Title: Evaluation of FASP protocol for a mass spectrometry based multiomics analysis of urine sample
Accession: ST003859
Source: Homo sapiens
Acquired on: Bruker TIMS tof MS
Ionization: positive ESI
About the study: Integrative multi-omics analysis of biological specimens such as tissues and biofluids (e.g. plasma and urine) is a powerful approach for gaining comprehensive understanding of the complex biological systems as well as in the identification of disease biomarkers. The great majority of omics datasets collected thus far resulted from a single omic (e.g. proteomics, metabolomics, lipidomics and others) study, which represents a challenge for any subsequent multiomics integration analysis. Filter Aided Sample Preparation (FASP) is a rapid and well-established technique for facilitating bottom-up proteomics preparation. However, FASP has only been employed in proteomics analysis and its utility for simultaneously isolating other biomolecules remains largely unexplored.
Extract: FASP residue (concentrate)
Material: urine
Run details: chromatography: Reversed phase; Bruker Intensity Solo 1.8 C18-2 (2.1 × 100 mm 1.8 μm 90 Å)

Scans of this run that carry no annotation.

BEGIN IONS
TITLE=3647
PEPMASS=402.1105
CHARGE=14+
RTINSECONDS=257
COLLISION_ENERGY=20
1248.370 134
1166.166 134
1062.724 134
967.876 134
858.531 134
805.389 268
626.407 134
594.926 134
577.045 134
558.990 134
531.257 134
483.552 134
348.476 149
342.142 805
313.136 477
312.294 581
309.655 134
272.133 388
269.078 671
264.133 581
256.080 552
245.007 626
229.117 731
221.063 447
171.342 134
170.537 134
150.035 865
143.067 895
129.907 134
109.391 716
109.063 358
100.075 522
78.215 134
74.023 954
58.067 999
END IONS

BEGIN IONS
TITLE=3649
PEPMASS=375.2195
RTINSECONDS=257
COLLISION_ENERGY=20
375.224 554
329.889 122
329.067 122
315.961 189
278.949 122
277.108 635
267.806 122
216.063 607
166.053 472
133.147 122
130.062 635
125.259 122
118.527 122
110.069 635
104.024 648
84.078 459
71.109 122
69.926 122
60.041 999
57.056 904
END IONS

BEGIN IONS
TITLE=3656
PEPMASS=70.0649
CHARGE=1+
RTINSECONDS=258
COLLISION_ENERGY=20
70.064 924
68.223 225
42.034 999
END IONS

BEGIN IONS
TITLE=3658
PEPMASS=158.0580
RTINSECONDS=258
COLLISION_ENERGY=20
158.060 143
130.063 999
117.284 33
116.618 33
104.049 228
90.045 88
81.045 147
80.319 33
71.138 147
69.029 33
68.997 191
56.050 125
55.936 224
53.039 184
51.023 228
44.057 33
43.028 202
END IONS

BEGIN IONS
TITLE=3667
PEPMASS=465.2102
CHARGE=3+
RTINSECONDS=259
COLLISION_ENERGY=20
850.240 261
620.266 313
526.251 447
481.242 350
467.220 209
454.239 320
448.956 529
435.008 306
428.727 380
420.221 171
410.178 477
403.166 336
400.211 231
374.553 194
372.686 403
354.142 253
333.972 216
289.112 343
285.053 380
266.085 276
266.062 291
216.028 418
203.101 380
185.094 298
171.083 320
147.068 320
145.049 343
125.994 283
111.073 276
100.039 358
99.090 343
70.065 336
61.027 999
56.048 276
55.054 291
44.050 388
END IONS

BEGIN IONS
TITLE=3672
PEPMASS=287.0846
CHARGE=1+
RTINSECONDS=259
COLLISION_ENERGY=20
252.084 630
247.123 722
241.150 538
235.106 538
136.074 553
120.065 799
70.067 692
67.054 661
58.066 630
47.068 999
44.048 553
42.034 953
41.042 584
END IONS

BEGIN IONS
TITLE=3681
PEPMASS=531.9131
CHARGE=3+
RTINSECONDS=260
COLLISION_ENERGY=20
652.262 144
625.345 95
533.862 67
531.912 999
530.232 112
526.241 437
525.865 225
484.268 194
483.151 67
459.712 149
430.251 171
401.177 220
390.992 225
388.913 122
358.143 103
327.120 54
268.037 112
251.111 180
216.567 239
197.103 144
195.375 40
194.870 40
170.063 166
167.049 252
163.093 248
152.068 211
145.048 216
130.102 189
129.102 90
127.038 220
110.069 351
89.751 40
71.010 230
70.347 40
60.043 301
50.657 40
END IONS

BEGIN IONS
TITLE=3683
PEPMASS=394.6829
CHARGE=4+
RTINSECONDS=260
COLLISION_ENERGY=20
741.385 198
512.034 287
458.254 554
353.482 89
339.234 356
336.156 257
334.986 307
315.141 326
305.245 89
283.064 376
281.881 89
279.145 366
262.035 198
221.059 376
220.110 326
220.058 366
216.033 198
199.081 742
189.224 89
182.082 406
181.898 89
177.959 356
171.085 406
156.360 218
156.063 386
152.191 109
147.052 396
136.076 999
129.102 445
120.068 643
119.046 346
83.408 89
70.064 475
57.070 574
48.821 89
46.626 89
END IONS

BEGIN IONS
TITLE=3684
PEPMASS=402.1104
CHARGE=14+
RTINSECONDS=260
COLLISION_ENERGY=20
477.420 145
463.308 145
431.000 242
428.675 483
378.575 145
366.068 145
344.033 660
342.147 451
339.517 193
276.097 435
263.015 467
259.041 242
241.081 774
221.066 354
219.110 500
214.446 145
211.142 677
211.127 693
205.052 290
203.079 999
201.088 677
182.080 677
181.720 145
180.641 145
177.101 532
168.062 467
165.062 532
157.981 774
147.099 145
136.072 774
134.045 516
123.044 790
120.558 145
117.254 370
116.070 290
70.064 806
END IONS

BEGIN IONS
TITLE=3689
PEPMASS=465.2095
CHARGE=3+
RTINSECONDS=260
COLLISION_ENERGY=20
745.415 290
676.335 392
614.264 290
502.257 467
475.245 691
457.894 364
454.239 999
422.159 392
395.721 775
387.164 504
373.214 486
322.031 336
314.676 747
244.164 672
217.032 373
206.008 345
203.081 504
180.958 514
175.095 318
145.051 607
143.080 728
141.098 448
139.085 383
136.073 514
127.038 514
123.042 504
116.069 868
100.072 551
88.047 467
85.028 364
72.081 495
70.035 551
61.026 868
56.050 355
46.069 579
41.042 355
END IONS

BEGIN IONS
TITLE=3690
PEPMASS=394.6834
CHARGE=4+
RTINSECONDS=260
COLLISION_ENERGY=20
1150.760 115
1077.336 115
628.242 218
559.718 115
495.326 371
461.304 461
422.379 115
408.065 115
405.657 410
370.871 551
367.076 269
275.633 551
262.035 640
252.029 295
230.963 230
226.160 781
217.117 563
212.102 500
202.021 423
196.080 563
186.074 794
174.061 628
165.055 487
156.062 371
145.043 461
140.034 973
129.099 218
124.034 884
117.342 115
69.887 115
58.063 589
57.069 999
57.032 922
44.049 794
41.038 833
END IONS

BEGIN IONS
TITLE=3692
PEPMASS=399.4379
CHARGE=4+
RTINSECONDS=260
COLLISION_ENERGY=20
684.343 278
625.315 361
578.797 453
578.291 407
551.263 435
537.280 398
431.116 574
429.212 389
382.111 416
334.108 490
305.143 500
280.474 583
262.032 564
256.088 500
229.116 278
219.964 379
211.064 351
201.077 518
193.055 472
179.085 453
175.088 361
158.094 416
149.132 333
143.081 500
139.101 370
121.064 703
116.033 361
110.084 314
110.071 583
87.055 398
84.040 768
56.049 999
45.034 740
44.065 333
44.049 453
41.037 296
END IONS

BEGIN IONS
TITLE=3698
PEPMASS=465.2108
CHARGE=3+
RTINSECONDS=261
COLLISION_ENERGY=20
745.416 760
616.284 511
529.248 465
416.678 636
400.662 681
395.515 545
387.194 624
374.218 624
373.711 919
373.211 454
362.693 534
352.180 397
323.678 806
307.664 704
302.155 431
273.157 443
262.038 420
259.110 613
229.122 397
210.125 556
209.101 556
203.088 511
192.008 443
182.081 488
156.081 397
147.089 477
146.975 545
146.050 522
145.095 534
136.076 545
85.028 999
75.010 522
72.079 488
70.066 477
61.028 397
53.040 397
END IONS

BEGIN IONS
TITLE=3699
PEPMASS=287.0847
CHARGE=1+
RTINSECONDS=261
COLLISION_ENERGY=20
269.112 724
201.122 774
187.053 999
184.132 549
175.083 450
155.053 387
139.039 475
126.147 112
123.068 637
116.068 649
75.057 437
70.064 599
57.068 549
57.032 549
53.003 387
45.032 687
END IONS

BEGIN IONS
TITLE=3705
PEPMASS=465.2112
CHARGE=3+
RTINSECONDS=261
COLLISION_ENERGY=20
630.355 308
547.305 346
532.580 315
508.236 398
502.257 248
427.224 383
386.027 315
373.707 398
346.063 308
285.000 278
262.037 579
242.006 263
214.082 346
198.125 330
182.080 285
173.089 323
171.094 323
164.116 330
145.094 330
145.050 541
129.102 315
127.040 330
122.027 398
121.037 248
114.002 278
111.031 511
110.070 240
92.042 481
85.028 999
71.010 428
70.065 699
61.028 263
56.048 376
47.014 300
45.042 466
45.034 383
END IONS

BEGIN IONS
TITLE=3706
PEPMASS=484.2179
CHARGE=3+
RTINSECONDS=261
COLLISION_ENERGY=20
598.363 453
584.898 398
570.795 666
513.245 407
485.726 398
476.884 675
470.180 453
406.189 481
401.719 611
387.677 435
271.152 721
255.140 389
242.057 536
215.110 426
181.106 527
179.081 435
175.082 657
171.085 416
162.000 370
137.081 527
133.084 611
129.100 518
128.068 379
116.070 481
115.038 407
100.075 916
97.028 713
93.068 389
91.039 416
86.059 472
69.033 453
61.028 944
57.032 999
56.050 472
45.033 972
43.018 721
END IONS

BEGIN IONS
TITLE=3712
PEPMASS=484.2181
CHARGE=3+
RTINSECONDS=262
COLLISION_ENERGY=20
972.473 178
806.860 174
802.430 266
554.762 186
488.274 174
486.228 218
473.746 186
473.223 182
472.890 178
455.727 226
454.708 218
426.890 210
422.178 234
404.701 178
401.720 297
387.193 198
365.194 266
337.142 174
323.680 198
315.141 182
243.041 170
241.112 186
222.094 178
203.079 182
173.089 234
155.058 337
145.095 278
141.110 178
127.039 353
81.035 329
70.065 654
69.032 222
56.049 611
55.018 174
53.039 174
45.034 999
END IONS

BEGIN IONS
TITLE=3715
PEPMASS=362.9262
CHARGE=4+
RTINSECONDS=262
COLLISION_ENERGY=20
1240.241 381
765.343 343
728.343 328
586.264 290
446.357 305
422.217 450
421.211 412
365.172 313
364.669 290
317.213 572
275.096 366
270.157 351
266.632 465
212.104 496
204.085 336
191.127 313
186.123 305
176.122 397
166.084 435
155.044 282
143.084 739
137.071 313
136.074 374
133.058 381
129.103 633
127.052 328
127.042 297
125.073 328
72.078 503
70.065 999
70.030 397
69.052 328
68.062 305
68.050 328
61.039 336
56.049 572
END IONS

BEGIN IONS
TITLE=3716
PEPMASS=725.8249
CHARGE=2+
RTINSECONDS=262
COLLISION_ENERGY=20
729.258 28
725.822 999
644.797 70
636.014 45
627.741 123
627.417 55
618.916 88
597.296 65
567.322 63
565.277 121
564.279 50
563.767 181
562.022 68
527.103 78
480.255 55
475.269 116
427.222 75
411.266 75
401.434 28
374.202 48
314.672 98
274.077 166
273.149 78
269.109 55
240.087 108
216.032 116
206.104 73
204.062 98
203.078 234
184.095 96
167.031 86
166.082 96
166.049 91
145.094 38
72.709 91
72.080 128
END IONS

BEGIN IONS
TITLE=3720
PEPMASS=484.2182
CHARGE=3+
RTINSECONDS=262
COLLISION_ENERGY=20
803.434 259
644.797 234
570.296 999
564.273 386
563.773 325
465.246 234
464.735 354
445.565 296
418.717 238
402.221 395
401.738 296
392.713 267
323.675 238
310.112 312
306.164 267
209.103 251
204.083 251
146.056 238
142.086 234
139.085 378
110.069 542
100.077 288
86.041 247
85.028 921
82.063 243
74.033 329
72.081 308
71.084 267
70.067 358
69.033 806
61.029 769
60.044 255
57.034 247
56.050 275
43.017 329
42.034 230
END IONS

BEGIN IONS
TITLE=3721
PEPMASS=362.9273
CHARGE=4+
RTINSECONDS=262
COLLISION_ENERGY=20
1012.334 293
562.283 299
453.248 310
429.547 304
422.718 276
412.702 304
404.183 270
396.186 281
374.862 276
372.687 534
336.164 362
310.114 321
290.120 408
239.457 488
234.069 321
216.135 327
182.036 304
175.086 327
161.104 350
153.120 316
143.070 276
129.064 350
127.086 304
122.074 379
110.070 850
88.039 344
86.060 362
70.064 408
70.027 321
68.048 350
61.039 373
60.055 385
58.064 373
56.050 999
43.023 327
42.034 316
END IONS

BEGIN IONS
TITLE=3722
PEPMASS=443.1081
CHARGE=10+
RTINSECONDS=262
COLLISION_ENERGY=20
757.417 266
565.255 340
564.257 340
561.020 296
552.587 414
529.220 466
505.737 252
473.692 385
446.863 400
445.203 385
443.106 459
430.194 355
421.665 370
364.008 244
330.209 296
327.080 348
317.095 340
285.067 244
266.137 244
263.985 511
262.035 999
242.118 392
225.124 296
205.050 414
200.038 326
184.097 244
182.080 385
180.010 385
155.036 340
130.095 392
123.044 311
110.069 592
109.730 252
58.066 392
46.064 274
43.019 259
END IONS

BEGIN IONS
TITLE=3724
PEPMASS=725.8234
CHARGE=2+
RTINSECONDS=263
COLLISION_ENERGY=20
1123.569 69
725.822 999
667.190 92
644.797 160
590.254 104
570.580 145
564.280 92
563.775 196
500.228 94
499.286 89
497.039 104
493.195 81
483.245 84
481.139 86
466.087 81
446.159 86
438.203 102
417.242 97
388.148 79
369.187 66
366.136 262
334.147 122
330.171 109
330.029 84
276.139 102
254.114 97
186.123 102
180.037 140
173.092 165
168.066 84
145.095 127
145.045 94
136.073 94
89.005 137
85.029 76
45.033 122
END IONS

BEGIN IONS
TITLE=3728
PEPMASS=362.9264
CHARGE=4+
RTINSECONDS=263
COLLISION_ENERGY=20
611.531 274
570.294 333
531.247 570
522.271 265
513.772 401
485.258 297
421.214 999
399.210 228
383.699 228
373.192 433
372.690 338
292.101 420
262.544 319
250.092 228
233.076 242
223.075 251
196.118 260
195.086 529
169.058 237
168.099 228
167.093 274
151.095 246
144.101 255
134.070 237
129.100 237
110.071 675
99.557 265
96.043 260
88.041 242
84.081 753
70.064 397
70.028 374
68.048 543
56.050 784
55.934 228
43.027 246
END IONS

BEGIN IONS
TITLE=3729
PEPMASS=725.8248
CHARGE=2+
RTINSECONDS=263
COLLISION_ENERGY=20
729.759 152
727.325 197
725.823 999
718.324 219
671.346 197
665.807 233
644.797 444
643.783 264
627.792 152
570.579 215
564.280 175
563.772 349
504.254 170
502.259 148
487.274 179
486.263 161
468.209 219
417.246 166
401.719 161
310.117 188
274.087 148
262.036 237
249.985 166
221.135 219
220.526 166
186.095 215
182.078 394
168.062 470
145.096 703
145.049 184
138.054 242
129.104 269
126.054 143
75.054 291
69.033 322
55.018 175
END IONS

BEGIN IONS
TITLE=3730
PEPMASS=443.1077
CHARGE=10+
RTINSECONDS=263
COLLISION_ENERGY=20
596.765 464
557.764 571
540.740 428
472.231 630
457.212 511
456.626 476
446.886 583
443.110 464
409.251 440
404.184 773
393.907 749
347.084 476
299.063 452
289.505 999
285.067 654
256.082 583
240.089 488
202.063 511
200.013 642
183.000 511
182.078 488
177.999 761
171.083 595
167.092 619
165.052 500
144.067 523
136.074 904
102.058 868
79.631 583
72.081 428
60.272 476
55.595 476
53.038 678
44.048 654
43.060 511
43.018 940
END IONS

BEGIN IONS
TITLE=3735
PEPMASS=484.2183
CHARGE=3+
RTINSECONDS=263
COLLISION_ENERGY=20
646.825 223
627.288 279
570.296 776
564.270 667
563.771 490
561.270 236
465.244 214
435.224 310
426.220 289
404.702 270
402.221 593
401.720 677
374.203 217
368.155 233
323.677 286
293.137 227
204.088 214
193.059 239
145.097 636
145.048 999
129.100 292
127.046 248
110.070 375
85.038 214
85.028 819
73.027 369
72.080 524
70.066 292
69.037 214
61.028 739
57.033 546
56.049 444
55.054 515
45.034 596
43.017 434
41.039 320
END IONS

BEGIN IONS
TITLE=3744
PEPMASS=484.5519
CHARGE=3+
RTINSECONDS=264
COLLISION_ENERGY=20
802.444 156
644.776 130
570.294 371
564.271 133
563.767 174
546.264 204
502.257 232
482.748 626
474.247 161
464.735 246
457.880 143
426.556 141
422.724 226
402.223 270
401.720 999
324.174 161
323.678 193
314.672 154
221.090 150
173.093 137
157.105 143
145.098 260
145.048 571
129.103 124
128.070 170
121.064 176
110.070 339
91.038 254
85.028 361
71.013 148
70.066 145
69.033 237
61.029 350
45.033 391
43.018 269
41.037 204
END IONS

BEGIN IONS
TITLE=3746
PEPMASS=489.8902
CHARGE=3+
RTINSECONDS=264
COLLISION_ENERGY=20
1143.541 301
820.466 338
819.449 639
676.949 291
572.278 391
504.264 264
492.258 360
491.563 264
473.246 328
453.204 296
446.733 412
434.703 317
410.228 354
405.692 270
354.188 375
353.167 312
325.135 317
235.107 291
185.091 307
171.085 280
162.127 449
145.093 470
145.048 407
129.101 307
127.038 999
116.070 481
91.038 476
86.096 370
85.028 365
71.049 444
67.818 275
61.029 946
46.065 270
45.033 338
43.018 307
41.039 296
END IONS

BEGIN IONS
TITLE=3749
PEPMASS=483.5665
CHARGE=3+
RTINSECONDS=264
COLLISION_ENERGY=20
570.797 181
570.291 999
564.274 394
563.775 184
540.262 213
504.250 317
483.568 913
464.737 288
455.731 365
426.885 210
426.218 187
402.224 362
401.721 981
356.131 184
324.173 178
242.047 175
222.078 359
221.091 373
184.613 216
175.085 213
145.097 199
145.049 702
127.037 210
116.068 216
110.071 181
109.026 193
91.039 293
85.028 818
72.081 178
69.032 679
68.049 255
61.028 792
53.039 528
45.034 365
43.054 213
43.018 305
END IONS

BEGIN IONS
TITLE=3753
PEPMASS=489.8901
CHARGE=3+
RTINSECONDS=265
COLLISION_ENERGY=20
819.447 238
707.370 243
656.874 206
572.780 246
562.280 317
491.753 391
478.554 180
474.252 193
473.238 201
473.211 164
410.228 973
393.707 177
213.133 169
212.034 159
187.058 159
162.128 204
145.096 703
139.084 180
127.038 576
120.010 172
88.037 169
87.045 159
86.095 272
86.031 304
85.029 999
71.051 169
70.064 248
69.036 180
61.028 965
59.048 182
57.032 568
55.017 272
53.039 272
45.034 478
44.049 513
43.018 256
END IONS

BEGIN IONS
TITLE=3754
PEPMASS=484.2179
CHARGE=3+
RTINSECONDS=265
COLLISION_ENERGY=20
573.329 238
570.794 234
570.293 364
564.275 364
563.773 339
513.544 260
456.232 242
419.689 285
401.721 693
306.161 245
299.148 274
222.079 505
184.108 224
182.078 252
167.079 289
145.097 400
145.048 371
140.081 361
129.100 332
127.038 519
110.069 245
109.028 285
98.032 224
86.059 224
85.028 758
73.027 350
72.082 256
70.064 999
69.033 263
61.028 526
57.033 541
53.038 556
52.532 278
51.022 289
45.034 382
43.017 663
END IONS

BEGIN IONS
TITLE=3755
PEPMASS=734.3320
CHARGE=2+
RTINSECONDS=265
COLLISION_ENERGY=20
1058.467 106
868.354 99
820.439 129
734.330 999
674.304 101
651.755 109
646.605 311
646.271 106
613.251 158
606.242 96
601.770 178
588.243 146
572.782 193
572.278 106
562.283 129
524.267 94
514.923 111
502.241 109
384.185 99
336.169 121
205.081 94
204.083 168
187.113 148
170.087 119
159.077 94
145.095 101
145.050 235
142.085 129
128.042 183
109.028 111
99.057 180
86.029 109
85.031 319
59.048 106
55.054 173
53.039 101
END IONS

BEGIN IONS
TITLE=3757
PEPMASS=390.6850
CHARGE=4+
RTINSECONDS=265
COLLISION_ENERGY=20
707.510 134
629.633 134
548.313 358
480.040 134
463.078 134
452.031 134
430.546 522
421.219 283
410.149 328
388.758 134
388.139 134
335.634 403
277.671 820
272.132 596
262.033 477
254.963 522
247.926 134
245.059 507
217.646 134
211.383 298
187.109 999
178.943 791
178.060 388
161.741 134
156.065 775
136.076 686
132.009 775
127.037 954
115.087 731
112.087 462
112.048 701
71.085 612
67.054 805
62.832 134
61.010 820
60.043 522
END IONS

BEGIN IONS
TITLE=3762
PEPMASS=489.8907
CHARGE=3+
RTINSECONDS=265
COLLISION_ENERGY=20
867.457 147
819.448 264
644.298 170
635.290 138
572.779 255
562.273 178
498.266 140
491.705 142
482.243 203
473.242 358
449.226 203
434.714 130
410.731 310
410.229 417
404.212 130
202.117 136
145.129 134
145.096 440
145.049 297
129.100 220
127.039 249
116.069 130
100.078 172
91.038 184
86.060 163
85.028 517
84.079 126
74.059 170
61.027 999
53.039 178
45.033 434
44.049 358
43.685 134
43.054 333
43.017 411
41.038 203
END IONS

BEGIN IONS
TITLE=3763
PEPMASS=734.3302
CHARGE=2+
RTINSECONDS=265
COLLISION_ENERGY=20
745.318 105
738.277 140
737.799 132
736.325 287
734.332 999
680.572 112
653.807 92
653.305 142
646.609 140
639.125 112
601.272 115
596.753 140
595.606 172
582.283 95
572.779 177
572.293 135
525.314 97
478.578 135
448.222 107
374.692 110
366.129 102
326.642 112
310.148 122
287.015 117
285.154 92
236.173 95
216.032 130
195.146 110
156.063 127
145.096 379
145.049 100
135.042 135
97.027 100
85.039 117
61.028 140
44.048 120
END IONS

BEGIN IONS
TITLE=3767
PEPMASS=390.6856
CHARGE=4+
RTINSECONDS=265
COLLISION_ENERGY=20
831.429 319
591.211 145
514.777 782
495.259 362
421.207 666
374.087 753
372.469 290
299.980 550
299.004 145
289.161 811
284.149 724
273.117 565
247.118 449
244.091 536
242.061 463
238.020 709
217.092 666
210.084 927
184.114 536
176.854 130
157.076 666
155.089 507
154.031 376
153.066 463
138.066 217
133.249 130
130.087 811
128.070 449
102.055 579
84.044 941
70.065 565
60.055 869
59.062 767
46.825 304
45.048 999
40.249 130
END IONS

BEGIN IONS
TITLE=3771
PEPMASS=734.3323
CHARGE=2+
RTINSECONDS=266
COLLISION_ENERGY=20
736.841 110
736.321 295
734.331 999
654.298 137
643.936 174
633.346 193
573.286 110
572.781 129
548.762 137
528.400 142
504.239 126
447.214 161
412.175 113
334.108 121
307.160 177
289.163 142
285.158 161
274.092 124
268.144 115
211.112 153
196.070 113
186.072 172
179.032 129
168.062 150
167.036 140
164.114 148
145.096 260
144.083 113
138.054 118
128.071 113
126.054 228
123.046 113
99.042 164
84.078 137
46.037 118
43.018 137
END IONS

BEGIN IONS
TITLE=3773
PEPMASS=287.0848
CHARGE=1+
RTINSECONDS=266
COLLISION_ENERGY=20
282.747 108
269.176 349
269.133 470
247.163 265
243.952 229
242.159 409
235.070 445
230.246 409
197.141 349
194.079 445
188.054 638
184.967 530
175.141 457
157.141 614
132.043 265
127.049 481
112.087 999
92.038 578
86.058 674
82.065 313
60.056 650
60.043 530
44.049 518
END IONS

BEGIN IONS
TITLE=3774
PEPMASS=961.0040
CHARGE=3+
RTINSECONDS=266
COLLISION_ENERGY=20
1223.807 82
961.008 110
851.839 88
832.282 86
731.413 86
658.241 101
657.223 349
528.182 73
513.259 130
487.167 71
367.140 117
366.138 518
293.105 93
292.101 560
275.095 187
274.089 578
222.092 75
216.031 86
215.052 234
208.059 117
204.086 999
197.043 110
196.841 71
196.818 82
196.057 75
186.072 346
185.963 95
168.064 207
167.045 117
167.031 247
165.054 179
158.058 93
152.042 84
138.055 432
126.052 258
121.027 183
END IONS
